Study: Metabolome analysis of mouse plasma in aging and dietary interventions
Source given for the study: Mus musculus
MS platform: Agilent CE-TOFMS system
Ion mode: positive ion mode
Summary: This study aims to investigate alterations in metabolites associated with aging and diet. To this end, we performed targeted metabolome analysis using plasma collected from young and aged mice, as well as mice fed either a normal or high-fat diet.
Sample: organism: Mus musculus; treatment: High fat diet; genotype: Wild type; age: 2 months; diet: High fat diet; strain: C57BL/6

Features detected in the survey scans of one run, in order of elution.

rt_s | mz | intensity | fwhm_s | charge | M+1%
2335 | 66.277 | 7.0e3 | 5 | - | -
2335 | 66.653 | 4.4e3 | 5 | - | -
2335 | 68.017 | 4.2e3 | 5 | - | -
2337 | 153.031 | 6.5e3 | 24 | - | -
2337 | 64.019 | 3.3e3 | 13 | - | -
2338 | 66.709 | 3.9e3 | 5 | - | -
2338 | 107.069 | 3.3e3 | 6 | - | -
2338 | 161.059 | 2.4e3 | 9 | - | -
2339 | 135.024 | 4.0e3 | 15 | - | -
2340 | 153.035 | 6.2e3 | 3 | - | -
2340 | 116.996 | 5.7e3 | 5 | - | -
2341 | 65.996 | 9.1e3 | 6 | - | -
2341 | 69.056 | 7.9e3 | 243 | - | -
2342 | 93.023 | 7.2e3 | 10 | - | -
2342 | 67.465 | 2.2e3 | 4 | - | -
2343 | 457.346 | 3.4e3 | 21 | - | -
2343 | 197.229 | 2.3e3 | 36 | - | -
2345 | 66.024 | 8.8e3 | 5 | - | -
2345 | 297.239 | 2.9e3 | 20 | - | -
2347 | 69.000 | 4.6e3 | 5 | - | -
2347 | 64.016 | 3.5e3 | 10 | - | -
2347 | 84.077 | 2.2e3 | 88 | - | -
2347 | 93.020 | 6.8e3 | 10 | - | -
2347 | 377.330 | 2.9e3 | 35 | - | -
2349 | 68.022 | 4.1e3 | 10 | - | -
2349 | 67.026 | 3.3e3 | 9 | - | -
2349 | 84.959 | 2.6e3 | 13 | - | -
2350 | 135.028 | 3.8e3 | 43 | - | -
2350 | 68.071 | 2.8e3 | 8 | - | -
2351 | 66.549 | 4.9e3 | 5 | - | -
2351 | 165.014 | 2.3e3 | 6 | - | -
2352 | 153.031 | 6.5e3 | 22 | - | -
2352 | 165.063 | 5.8e3 | 31 | - | -
2352 | 203.078 | 2.3e3 | 47 | - | -
2353 | 65.982 | 9.1e3 | 6 | - | -
2353 | 116.991 | 5.7e3 | 7 | - | -
2353 | 83.150 | 2.6e3 | 17 | - | -
2354 | 182.038 | 2.9e3 | 7 | - | -
2354 | 101.009 | 2.2e3 | 9 | - | -
2355 | 93.024 | 6.1e3 | 8 | - | -
